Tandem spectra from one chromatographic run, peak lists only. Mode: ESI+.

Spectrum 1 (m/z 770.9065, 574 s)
VERY STRONG (above 50% of base peak) at m/z 590.7738 752.8866 753.8916.
STRONG (15-50%) at m/z 87.0774 572.7570 591.7747 754.8994 767.8808.
MEDIUM (4-15%) at m/z 117.1355 175.2037 485.4843 560.7582 573.7649 592.7918.

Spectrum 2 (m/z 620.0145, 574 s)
VERY STRONG (above 50% of base peak) at m/z 81.0607 99.1181 117.1347 175.1995 215.2289 233.2597 244.2577 247.9205 267.2805 380.3897 389.3979 438.4547 447.4609 505.5245.

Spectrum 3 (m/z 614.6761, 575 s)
VERY STRONG (above 50% of base peak) at m/z 108.1273 117.1349 166.1917 175.1984.
STRONG (15-50%) at m/z 81.0613 99.1188 137.1587 186.1948 195.2200 215.2329 233.2623 273.2928 505.5235 611.6215.

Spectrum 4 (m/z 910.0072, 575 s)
VERY STRONG (above 50% of base peak) at m/z 101.1353 117.1359 175.1977 233.2635 291.3271.
STRONG (15-50%) at m/z 87.0765 99.1176 108.1258 157.1794 166.1903 204.2307 262.2955 320.3537 349.3892.

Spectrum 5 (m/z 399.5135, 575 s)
VERY STRONG (above 50% of base peak) at m/z 97.1020.
STRONG (15-50%) at m/z 83.0795 109.1071 119.1241 123.1281 145.1602 163.1305 179.2095 191.9724 201.2400 222.2801 239.7295 300.2913 379.4649.

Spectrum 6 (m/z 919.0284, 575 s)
VERY STRONG (above 50% of base peak) at m/z 99.1171 117.1355 175.1989 244.2595 273.2910 302.3232 505.5283 563.5884 621.6587 679.7165 737.7812 795.8460 916.9741 917.4737.

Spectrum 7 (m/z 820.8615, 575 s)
VERY STRONG (above 50% of base peak) at m/z 820.8670.
STRONG (15-50%) at m/z 818.3810.
MEDIUM (4-15%) at m/z 99.1191 117.1339 157.1824 233.2639 651.7490 797.8445 816.7893 816.8818 817.8929 817.9469 818.0319 818.8926.

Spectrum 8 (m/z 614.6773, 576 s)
VERY STRONG (above 50% of base peak) at m/z 108.1259 117.1366 175.2003 233.2634.
STRONG (15-50%) at m/z 81.0613 99.1175 101.1355 115.1187 137.1582 157.1801 166.1891 195.8780 389.4008 611.6194.

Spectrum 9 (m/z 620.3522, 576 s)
VERY STRONG (above 50% of base peak) at m/z 81.0627 99.1189 117.1326 186.1947 244.2579 247.9215 389.3957 409.4214 438.4589 447.4627 467.4876 496.5213 505.5231.
STRONG (15-50%) at m/z 215.2263.

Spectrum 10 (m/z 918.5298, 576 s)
VERY STRONG (above 50% of base peak) at m/z 99.1183 101.1336 117.1350 175.1988 186.1947 215.2294 233.2634 244.2573 273.2897 302.3233 563.5945 621.6528 679.7181 795.8443.

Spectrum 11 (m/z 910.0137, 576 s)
VERY STRONG (above 50% of base peak) at m/z 117.1352 175.2014 233.2615.
STRONG (15-50%) at m/z 99.1184 101.1327 108.1256 115.1204 137.1573 157.1806 224.2533 233.7640 262.2943 291.3260 320.3656.

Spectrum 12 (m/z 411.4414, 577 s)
VERY STRONG (above 50% of base peak) at m/z 411.4435.
MEDIUM (4-15%) at m/z 275.3437.
WEAK (below 4%) at m/z 113.1526 133.1300 145.1263 147.1024 149.1224 163.1420 175.1499 177.1965 213.2037 214.2588 254.9888 389.8658.

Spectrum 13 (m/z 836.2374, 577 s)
VERY STRONG (above 50% of base peak) at m/z 836.2343.
STRONG (15-50%) at m/z 87.0609 157.1515 795.6938 833.7610.
MEDIUM (4-15%) at m/z 115.0945 117.1140 305.9283 438.3709 438.8730 496.4251 554.9866 612.5330 641.5655.

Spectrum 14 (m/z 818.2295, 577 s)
VERY STRONG (above 50% of base peak) at m/z 814.6885 815.1982 815.7102 816.2131.
STRONG (15-50%) at m/z 99.1012 117.1134 175.1661 651.6135 816.7227 818.2311.
MEDIUM (4-15%) at m/z 101.0895 215.2024 764.6637 815.2745.

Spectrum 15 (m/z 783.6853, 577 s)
VERY STRONG (above 50% of base peak) at m/z 783.6824.
STRONG (15-50%) at m/z 87.0619 117.1133 779.7719 780.7089 781.3514 781.6881 782.0215.
MEDIUM (4-15%) at m/z 200.1509 203.1646 304.7169 621.5360 718.1910 780.6375.

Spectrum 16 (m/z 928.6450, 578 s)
VERY STRONG (above 50% of base peak) at m/z 87.0441 447.2928 505.3338 563.3754 621.4211 679.4594 737.5034 795.5457 926.6940 928.6428.
STRONG (15-50%) at m/z 117.0907 389.2548 854.5915 911.6208.

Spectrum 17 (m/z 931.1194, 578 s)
VERY STRONG (above 50% of base peak) at m/z 929.1617 931.1226.
STRONG (15-50%) at m/z 928.1420 928.6433.
MEDIUM (4-15%) at m/z 87.0440 117.0897 389.2526 447.2964 505.3340 563.3734 621.4193 679.4608 737.5045 795.5431.

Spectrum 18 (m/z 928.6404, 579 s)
VERY STRONG (above 50% of base peak) at m/z 87.0438 928.6429.
STRONG (15-50%) at m/z 99.0796 447.2948 505.3371 679.4586 737.4997 795.5430 853.5916 907.6214 908.1302 908.6157 925.6691 926.6780.

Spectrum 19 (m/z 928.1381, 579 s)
VERY STRONG (above 50% of base peak) at m/z 928.1450.
STRONG (15-50%) at m/z 87.0440 679.4639 737.5070 907.6180 925.6615 926.1589.
MEDIUM (4-15%) at m/z 203.1263 447.2929 505.3342 563.3799 795.5444 908.1223 908.6264.

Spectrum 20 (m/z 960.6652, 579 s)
VERY STRONG (above 50% of base peak) at m/z 960.6660.
STRONG (15-50%) at m/z 958.1804.
MEDIUM (4-15%) at m/z 175.1329 389.2491 931.6479 957.3136 957.6203 957.6843 958.7069.
WEAK (below 4%) at m/z 563.3786 792.5984 853.5982 956.1917 957.1669.

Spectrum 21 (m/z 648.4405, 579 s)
VERY STRONG (above 50% of base peak) at m/z 337.1047 648.4392.
MEDIUM (4-15%) at m/z 117.0891 233.1750 273.1830 338.1078 645.5077 646.4348.
WEAK (below 4%) at m/z 97.0661 242.8589 244.1698 263.2025 369.2201 646.5204.

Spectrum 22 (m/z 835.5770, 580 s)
VERY STRONG (above 50% of base peak) at m/z 835.5819.
STRONG (15-50%) at m/z 99.0804.
MEDIUM (4-15%) at m/z 115.0755 117.0923 175.1324 233.1740 255.1541 467.3087 496.3310 554.3683 563.3765 583.3979 833.1050 833.5829.

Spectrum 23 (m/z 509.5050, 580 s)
VERY STRONG (above 50% of base peak) at m/z 254.2472 282.2803 509.5069.
STRONG (15-50%) at m/z 142.9393 253.2682 271.2728 299.3058.
MEDIUM (4-15%) at m/z 227.2035 255.2019 255.2477 281.2922 283.2824 310.3090 507.3264.

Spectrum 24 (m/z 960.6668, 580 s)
VERY STRONG (above 50% of base peak) at m/z 960.6663.
STRONG (15-50%) at m/z 958.1904 958.6912.
MEDIUM (4-15%) at m/z 957.6839.
WEAK (below 4%) at m/z 117.0912 233.1742 302.2086 621.4250 792.5937 874.1002 956.7592 957.1528 957.3035 958.0993.

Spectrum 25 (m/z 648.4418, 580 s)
VERY STRONG (above 50% of base peak) at m/z 337.1036 648.4442.
MEDIUM (4-15%) at m/z 117.0903 175.1325 254.9601 272.1781 273.1852 338.1074 389.2527 438.2861 447.2832 505.3310 563.3821 621.4155.

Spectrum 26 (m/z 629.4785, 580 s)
VERY STRONG (above 50% of base peak) at m/z 317.1708 629.4700.
STRONG (15-50%) at m/z 87.0428 117.0926 215.1437 247.8250 305.8752 318.1734 345.1994 447.2964 626.4951 627.0983 627.4565.
MEDIUM (4-15%) at m/z 380.2478.

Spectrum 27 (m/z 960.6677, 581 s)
VERY STRONG (above 50% of base peak) at m/z 960.6669.
STRONG (15-50%) at m/z 958.1913 958.6906.
MEDIUM (4-15%) at m/z 957.6827.
WEAK (below 4%) at m/z 117.0891 447.2897 505.3348 563.3757 564.3814 621.4247 737.5038 795.5472 854.5828 957.1647.

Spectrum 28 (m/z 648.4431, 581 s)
VERY STRONG (above 50% of base peak) at m/z 337.1041 648.4445.
MEDIUM (4-15%) at m/z 81.0311 117.0918 186.1220 247.8315 267.1753 338.1091 371.2354 447.2897 646.4397 646.7880.
WEAK (below 4%) at m/z 215.1436 563.3718.

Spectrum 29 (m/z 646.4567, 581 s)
VERY STRONG (above 50% of base peak) at m/z 337.1016.
STRONG (15-50%) at m/z 81.0311 101.0965 117.0901 175.1304 233.1734 247.8335 267.1766 389.2505 447.2898 467.8197 621.4163 643.4826 646.4525.

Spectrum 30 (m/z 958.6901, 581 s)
VERY STRONG (above 50% of base peak) at m/z 958.6876.
STRONG (15-50%) at m/z 117.0912 621.4116 679.4603 737.5002 955.6990.
MEDIUM (4-15%) at m/z 157.1053 389.2531 505.3382 563.3759 738.5046 795.5461 853.5893 873.0737.

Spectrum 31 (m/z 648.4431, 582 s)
VERY STRONG (above 50% of base peak) at m/z 337.1049 648.4438.
MEDIUM (4-15%) at m/z 117.0908 175.1332 247.8300 273.1902 338.1091 505.3347 646.4415.
WEAK (below 4%) at m/z 81.0311 186.1221 267.1746 467.3135 646.7910.

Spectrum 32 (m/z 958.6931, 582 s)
VERY STRONG (above 50% of base peak) at m/z 958.6939.
STRONG (15-50%) at m/z 99.0792 117.0908 505.3310 621.4150 679.4595 737.5076 957.1783.
MEDIUM (4-15%) at m/z 175.1303 313.1974 331.2154 563.3801 911.6320 955.7296.

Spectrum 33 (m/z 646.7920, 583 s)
VERY STRONG (above 50% of base peak) at m/z 337.1041.
STRONG (15-50%) at m/z 81.0299 99.0798 101.0957 117.0915 215.1472 233.1747 267.1784 273.1870 302.2060 305.8742 389.2582 563.3748 646.7919.

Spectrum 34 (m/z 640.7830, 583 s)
VERY STRONG (above 50% of base peak) at m/z 638.0904 638.4338.
STRONG (15-50%) at m/z 81.0305 115.0746 117.0919 175.1332 215.1427 247.8269 357.2788 389.2526 438.2863 447.2935 467.3085 496.3302.

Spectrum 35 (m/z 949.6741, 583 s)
VERY STRONG (above 50% of base peak) at m/z 117.0908 945.6378 946.1436 946.6428.
STRONG (15-50%) at m/z 175.1335 233.1737 244.1627 302.2092 389.2482 563.3826 737.4984 795.5468 853.5937 947.1569.

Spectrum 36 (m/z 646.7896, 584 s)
VERY STRONG (above 50% of base peak) at m/z 117.0903 337.1068.
STRONG (15-50%) at m/z 81.0303 99.0798 186.1241 233.1741 244.1659 247.8322 267.1767 273.1865 438.2900 447.2963 563.3790 646.7947.

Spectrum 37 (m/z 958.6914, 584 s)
VERY STRONG (above 50% of base peak) at m/z 958.6894.
STRONG (15-50%) at m/z 117.0908 447.2938 505.3312 563.3755 621.4167 679.4612 737.5052 795.5426 853.5854 957.1796.
MEDIUM (4-15%) at m/z 175.1303 389.2506 955.7217.

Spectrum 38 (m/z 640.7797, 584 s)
VERY STRONG (above 50% of base peak) at m/z 81.0318 117.0921 175.1329 186.1274 244.1659 247.8302 248.1654 267.1783 380.2455 409.2625 447.2982 621.4227 638.0910 638.4266.

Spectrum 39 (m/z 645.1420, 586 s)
VERY STRONG (above 50% of base peak) at m/z 117.0900 175.1341 186.1235 215.1436 233.1734 273.1855 325.2188 389.2508 409.2643 438.2878 447.2906 505.3354 563.3807 621.4198.

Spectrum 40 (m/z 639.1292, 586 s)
VERY STRONG (above 50% of base peak) at m/z 81.0299 99.0811 117.0902 186.1231 247.8316 273.1908 302.2039 371.2401 380.2452 438.2918 447.2928 467.8184 496.3292 505.3361.

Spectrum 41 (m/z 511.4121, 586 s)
VERY STRONG (above 50% of base peak) at m/z 142.9387 254.2496 511.4117.
STRONG (15-50%) at m/z 227.1420 282.2785 283.2820 508.5795 509.5088.
MEDIUM (4-15%) at m/z 215.1672 307.2523 342.1548 366.1512 509.3277 509.8357.

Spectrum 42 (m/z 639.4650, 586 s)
VERY STRONG (above 50% of base peak) at m/z 81.0306 99.0801 117.0909 175.1333 186.1249 247.8306 267.1788 389.2538 409.2681 438.2857 447.2928 496.3310 505.3320.
STRONG (15-50%) at m/z 157.1043.

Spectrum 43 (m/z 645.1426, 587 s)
VERY STRONG (above 50% of base peak) at m/z 117.0913 186.1239 247.8329 267.1751 273.1899 305.8710 389.2503 447.2905 467.3078 496.3250 505.3382 563.3762 621.4203.
STRONG (15-50%) at m/z 409.2677.

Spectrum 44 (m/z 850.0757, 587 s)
VERY STRONG (above 50% of base peak) at m/z 850.0783.
STRONG (15-50%) at m/z 847.1011 847.5978 848.0976.
MEDIUM (4-15%) at m/z 678.5095 679.5253 680.5366 681.5316 805.5179 808.0081 826.5734 827.0735 845.5819 846.1119.

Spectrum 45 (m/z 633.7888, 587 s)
VERY STRONG (above 50% of base peak) at m/z 108.0854 319.1872 631.4919.
STRONG (15-50%) at m/z 87.0437 99.0796 117.0900 137.1081 175.1332 195.8031 215.1492 233.1749 273.1940 447.2927 631.4066.

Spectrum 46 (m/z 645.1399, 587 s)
VERY STRONG (above 50% of base peak) at m/z 99.0794 117.0916 186.1219 233.1739 247.8334 305.8719 325.2205 380.2471 389.2520 409.2691 438.2890 447.2954 563.3817 621.4205.

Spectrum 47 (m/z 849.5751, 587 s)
VERY STRONG (above 50% of base peak) at m/z 849.5773.
STRONG (15-50%) at m/z 157.1253 679.5321 680.5339 827.0634 845.5894 846.5623 847.0975 847.5964.
MEDIUM (4-15%) at m/z 87.0417 677.5102 678.5163 846.6053 846.7443.

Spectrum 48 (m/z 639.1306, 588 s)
VERY STRONG (above 50% of base peak) at m/z 81.0313 99.0794 117.0904 186.1234 215.1439 244.1621 267.1779 302.2062 380.2480 389.2538 409.2675 447.2905 467.3103 505.3338.

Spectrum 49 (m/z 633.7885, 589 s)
VERY STRONG (above 50% of base peak) at m/z 108.0853 117.0920 233.1711 319.1866 631.4868.
STRONG (15-50%) at m/z 81.0301 99.0792 115.0746 166.1261 175.1333 215.1510 320.1902 505.3365 631.4044.

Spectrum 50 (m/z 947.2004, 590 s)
VERY STRONG (above 50% of base peak) at m/z 87.0437 117.0907 175.1334 447.2999 737.5004.
STRONG (15-50%) at m/z 101.0954 215.1461 244.1644 273.1866 302.2108 389.2556 563.3760 621.4195 795.5443.

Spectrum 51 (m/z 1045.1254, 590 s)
VERY STRONG (above 50% of base peak) at m/z 960.6669 961.1693 961.6701.
STRONG (15-50%) at m/z 962.1684.
MEDIUM (4-15%) at m/z 959.6426 960.1438 961.0396 962.6776.
WEAK (below 4%) at m/z 961.4032 961.5466 962.5613 963.1750.

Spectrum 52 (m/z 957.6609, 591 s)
VERY STRONG (above 50% of base peak) at m/z 87.0439 621.4194 679.4628 737.5043 957.6655.
STRONG (15-50%) at m/z 175.1334 233.1765 389.2501 447.2947 505.3373 563.3809 795.5474 853.5893 937.1359.

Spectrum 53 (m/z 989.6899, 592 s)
VERY STRONG (above 50% of base peak) at m/z 989.6899.
MEDIUM (4-15%) at m/z 175.1323 447.2877 795.5445 853.5850 960.6752 961.1666 961.6873 985.6448 986.6924 987.2285 987.2801 987.7029 987.7671.

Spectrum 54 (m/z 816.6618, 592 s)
VERY STRONG (above 50% of base peak) at m/z 636.5979 654.6040 814.5377 814.5934 815.0361.
STRONG (15-50%) at m/z 87.0428 280.2650 651.4923 652.5015 653.5017 655.6076 813.5741 813.6124 814.0750.

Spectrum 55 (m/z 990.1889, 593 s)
VERY STRONG (above 50% of base peak) at m/z 988.6834 990.1921.
STRONG (15-50%) at m/z 987.2170.
MEDIUM (4-15%) at m/z 157.1220 447.3024 563.3782 679.4537 851.5854 960.6755 961.6701 986.1958 986.6990 987.7047 988.2072.

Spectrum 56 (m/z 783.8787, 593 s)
VERY STRONG (above 50% of base peak) at m/z 783.8745.
STRONG (15-50%) at m/z 781.8819.
MEDIUM (4-15%) at m/z 87.0432 117.0903 186.1252 233.1740 255.2297 737.5040 780.5076 781.2128 781.5457 781.6009 782.0662 782.2225.

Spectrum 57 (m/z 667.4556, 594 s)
VERY STRONG (above 50% of base peak) at m/z 667.4557.
MEDIUM (4-15%) at m/z 81.0311 117.0907 175.1307 215.1495 244.1674 247.8302 365.1359 389.2536 438.2838 665.8063.
WEAK (below 4%) at m/z 87.0437 99.0814 665.1274.

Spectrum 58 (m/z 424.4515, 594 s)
VERY STRONG (above 50% of base peak) at m/z 424.4536.
MEDIUM (4-15%) at m/z 365.1357.
WEAK (below 4%) at m/z 89.0620 180.9881 197.1313 200.2008 223.1174 228.2389 237.0510 256.2057 284.2905 405.2918 422.2276 422.3252.

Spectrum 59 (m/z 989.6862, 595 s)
VERY STRONG (above 50% of base peak) at m/z 989.6889.
STRONG (15-50%) at m/z 987.7097.
MEDIUM (4-15%) at m/z 679.4527 795.5485 986.2089 987.2109.
WEAK (below 4%) at m/z 175.1298 233.1777 505.3319 563.3713 621.4190 737.4979 853.5845 986.7394.

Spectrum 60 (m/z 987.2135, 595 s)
VERY STRONG (above 50% of base peak) at m/z 987.2147.
STRONG (15-50%) at m/z 117.0921 447.2978 505.3478 621.4247 679.4543 795.5458 853.5890 984.7316.
MEDIUM (4-15%) at m/z 157.1253 503.3191 563.3715 680.4579 737.4972.

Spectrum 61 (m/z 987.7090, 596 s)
VERY STRONG (above 50% of base peak) at m/z 987.7125.
STRONG (15-50%) at m/z 117.0912 563.3773 679.4634 737.5042 795.5446 911.6287 984.7100 986.2029.
MEDIUM (4-15%) at m/z 445.2747 447.2975 621.4244 853.5916 912.6422.

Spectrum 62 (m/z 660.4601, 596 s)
VERY STRONG (above 50% of base peak) at m/z 657.4435 658.1064.
STRONG (15-50%) at m/z 81.0312 99.0783 115.0764 117.0907 157.1244 175.1346 233.1738 247.8323 305.8705 447.2903 467.3167 657.7758.

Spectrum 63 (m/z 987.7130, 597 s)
VERY STRONG (above 50% of base peak) at m/z 987.7120.
STRONG (15-50%) at m/z 87.0434 737.5072 984.7310 986.1880.
MEDIUM (4-15%) at m/z 175.1333 447.2896 505.3353 563.3749 621.4175 679.4608 738.5010 985.2347 985.7330.

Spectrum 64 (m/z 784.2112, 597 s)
VERY STRONG (above 50% of base peak) at m/z 784.2058.
STRONG (15-50%) at m/z 782.2239 782.5560.
MEDIUM (4-15%) at m/z 87.0428 117.0888 255.2311 363.9122 389.2541 583.3820 780.5506 781.5287 781.5914 781.6792 781.8868.

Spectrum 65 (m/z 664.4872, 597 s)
VERY STRONG (above 50% of base peak) at m/z 117.0898 447.2944 621.4212.
STRONG (15-50%) at m/z 81.0306 99.0803 186.1250 215.1466 286.8598 389.2516 409.7717 438.2884 496.3315 505.3307 563.3725.

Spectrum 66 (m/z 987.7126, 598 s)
VERY STRONG (above 50% of base peak) at m/z 987.7136.
STRONG (15-50%) at m/z 99.0797 505.3276 679.4634 795.5442 853.5798 911.6271 986.1823.
MEDIUM (4-15%) at m/z 117.0902 563.3724 621.4165 737.5018 985.2220 985.7146.

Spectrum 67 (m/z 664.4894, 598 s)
VERY STRONG (above 50% of base peak) at m/z 117.0906 267.1754 389.2517.
STRONG (15-50%) at m/z 175.1340 215.1416 273.1910 305.8732 331.2156 409.2631 438.2868 447.2946 496.3303 563.3768 621.4208.

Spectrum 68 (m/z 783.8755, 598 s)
VERY STRONG (above 50% of base peak) at m/z 783.8718.
STRONG (15-50%) at m/z 782.2275.
MEDIUM (4-15%) at m/z 99.0811 255.2383 325.2175 409.2653 496.3282 525.3529 737.5010 780.5859 781.5353 781.5991 781.6556 781.8889.

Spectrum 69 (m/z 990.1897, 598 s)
VERY STRONG (above 50% of base peak) at m/z 990.1895.
MEDIUM (4-15%) at m/z 987.2087 987.7142 988.2177 988.6716.
WEAK (below 4%) at m/z 117.0907 563.3782 621.4208 679.4575 737.5096 795.5483 853.5870 986.1920 986.6928.

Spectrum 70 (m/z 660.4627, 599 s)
VERY STRONG (above 50% of base peak) at m/z 117.0905 186.1228 215.1449 247.8277 371.2351 380.2420 389.2478 409.2651 438.2886 447.2939 563.3769 621.4203 657.7733 658.1115.

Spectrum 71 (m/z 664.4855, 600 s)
VERY STRONG (above 50% of base peak) at m/z 81.0306 117.0903 175.1333 247.8283 267.1762 273.1861 325.2207 389.2534 409.2679 438.2897 447.2935 467.3110 505.3345 621.4198.

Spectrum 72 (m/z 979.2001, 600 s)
VERY STRONG (above 50% of base peak) at m/z 175.1325 563.3738 795.5438 853.5948 974.6646 975.1656 975.6699.
STRONG (15-50%) at m/z 87.0436 99.0796 117.0906 244.1611 505.3358 621.4295 737.4976.

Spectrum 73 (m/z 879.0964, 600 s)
VERY STRONG (above 50% of base peak) at m/z 879.0987.
STRONG (15-50%) at m/z 856.1010 875.6528 876.1213 876.6222 877.1284.
MEDIUM (4-15%) at m/z 87.0438 157.1215 388.2399 563.3864 855.5967 874.6083 875.5997 875.9300.

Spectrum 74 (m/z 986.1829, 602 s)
VERY STRONG (above 50% of base peak) at m/z 87.0422 99.0805 447.2930 563.3779 621.4195 679.4623 737.5077 795.5446 853.5891 986.1877.
STRONG (15-50%) at m/z 389.2519 505.3423 854.5880 965.6687.

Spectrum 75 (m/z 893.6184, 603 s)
VERY STRONG (above 50% of base peak) at m/z 893.6147.
STRONG (15-50%) at m/z 540.2457.
MEDIUM (4-15%) at m/z 448.3127 539.2466 555.4373 613.4207 614.2398 667.7928 721.6045 741.5867 889.6519 890.6482 891.1474 891.6362.

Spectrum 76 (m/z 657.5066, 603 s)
VERY STRONG (above 50% of base peak) at m/z 117.0919 244.1651 247.8304 267.1771 273.1865 302.2018 389.2558 409.2729 438.2883 447.2954 467.3081 505.3382 657.5157.
STRONG (15-50%) at m/z 233.1718.

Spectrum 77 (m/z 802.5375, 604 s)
VERY STRONG (above 50% of base peak) at m/z 802.5384.
STRONG (15-50%) at m/z 87.0436 783.5782 783.8803 785.0109 799.4661 799.6325 800.5564 800.8958.
MEDIUM (4-15%) at m/z 353.8977 667.8026 754.4763 800.0323 800.6810.

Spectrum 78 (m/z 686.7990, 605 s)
VERY STRONG (above 50% of base peak) at m/z 667.4592 667.7881 686.8038.
STRONG (15-50%) at m/z 117.0966 668.1285 668.4514 683.4281 683.5054.
MEDIUM (4-15%) at m/z 175.1351 233.1721 255.2258 667.0980 684.8038 685.1355.

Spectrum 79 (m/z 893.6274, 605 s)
VERY STRONG (above 50% of base peak) at m/z 893.6181.
STRONG (15-50%) at m/z 891.6569.
MEDIUM (4-15%) at m/z 87.0444 99.0782 117.0900 258.1659 283.1660 539.2367 613.9025 667.4695 778.1938 889.8400 891.1400 891.5850.

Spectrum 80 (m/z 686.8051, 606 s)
VERY STRONG (above 50% of base peak) at m/z 686.7997.
STRONG (15-50%) at m/z 667.4505 667.7869 684.4670.
MEDIUM (4-15%) at m/z 186.1236 267.1652 291.2123 305.2050 447.2956 505.3255 666.7661 668.1254 683.5530 685.1364.

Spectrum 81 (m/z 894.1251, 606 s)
VERY STRONG (above 50% of base peak) at m/z 894.1199.
STRONG (15-50%) at m/z 891.1516 891.6588.
MEDIUM (4-15%) at m/z 177.0856 207.0990 539.2477 540.2442 740.4843 841.6035 890.3436 890.6080 890.9400 891.7230 892.1545.

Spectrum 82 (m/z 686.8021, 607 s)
VERY STRONG (above 50% of base peak) at m/z 686.7996.
STRONG (15-50%) at m/z 667.7881.
MEDIUM (4-15%) at m/z 87.0419 117.0920 438.7904 621.4075 667.4489 668.1129 677.4414 683.5084 684.4501 684.4832 684.8130 685.1558.

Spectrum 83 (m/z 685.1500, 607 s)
VERY STRONG (above 50% of base peak) at m/z 117.0919 157.1230 175.1380 380.2419 667.4492 668.1230 681.4604 683.5205 685.1471.
STRONG (15-50%) at m/z 101.0729 337.1073 387.2463 503.3096 682.5548.

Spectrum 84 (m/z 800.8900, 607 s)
VERY STRONG (above 50% of base peak) at m/z 800.8944.
STRONG (15-50%) at m/z 87.0445 203.1308 233.1785 258.1614 313.2003 465.2713 527.3512 797.5225 797.5761 798.2112 798.5933 798.6514 798.8962.

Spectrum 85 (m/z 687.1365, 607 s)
VERY STRONG (above 50% of base peak) at m/z 687.1401.
STRONG (15-50%) at m/z 685.4362.
MEDIUM (4-15%) at m/z 117.0911 186.1230 247.1607 325.1948 383.2680 667.4569 667.7926 668.1223 679.4620 684.4917 684.8109 685.1513.

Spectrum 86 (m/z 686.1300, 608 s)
VERY STRONG (above 50% of base peak) at m/z 686.1347.
STRONG (15-50%) at m/z 186.1272 667.7944 684.4781.
MEDIUM (4-15%) at m/z 244.1644 247.8270 305.2034 389.2564 408.2734 668.1270 679.4608 680.4704 683.4415 684.5325.

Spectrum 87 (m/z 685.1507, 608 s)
VERY STRONG (above 50% of base peak) at m/z 99.0805 117.0928 563.3896 685.1495.
STRONG (15-50%) at m/z 233.1720 343.8878 366.1396 367.1461 380.2508 525.3629 583.3978 667.4641 679.4619 683.5190.

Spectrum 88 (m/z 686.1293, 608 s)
VERY STRONG (above 50% of base peak) at m/z 686.1350.
STRONG (15-50%) at m/z 117.0894.
MEDIUM (4-15%) at m/z 99.0795 115.0754 186.1239 233.1787 247.8338 409.2670 447.2927 667.4576 679.4634 679.8052 683.5328 684.4762.

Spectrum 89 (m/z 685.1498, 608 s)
VERY STRONG (above 50% of base peak) at m/z 117.0928 186.1252 233.1725 244.1678 366.1399 667.4561 679.4607 683.4429 683.5085.
STRONG (15-50%) at m/z 87.0433 115.0746 305.8677 438.2881 553.3725.

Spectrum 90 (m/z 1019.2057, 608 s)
VERY STRONG (above 50% of base peak) at m/z 1017.6947 1019.2094.
STRONG (15-50%) at m/z 1016.7468.
MEDIUM (4-15%) at m/z 99.0757 115.0759 487.3231 563.3774 989.6842 990.1991 1015.7001 1015.7419 1016.2237 1016.6923 1017.2389.

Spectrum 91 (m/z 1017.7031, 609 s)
VERY STRONG (above 50% of base peak) at m/z 1017.6976.
STRONG (15-50%) at m/z 1015.2109 1015.7196.
MEDIUM (4-15%) at m/z 175.1358 215.1701 255.1661 621.4147 737.5071 738.4902 988.6544 989.6766 994.6888 1013.7499 1014.7390.

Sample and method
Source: Homo sapiens
MS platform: maXis
Study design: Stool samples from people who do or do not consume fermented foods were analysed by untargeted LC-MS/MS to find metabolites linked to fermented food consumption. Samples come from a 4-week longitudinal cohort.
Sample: material: feces
Data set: Danone fermentation study
Repository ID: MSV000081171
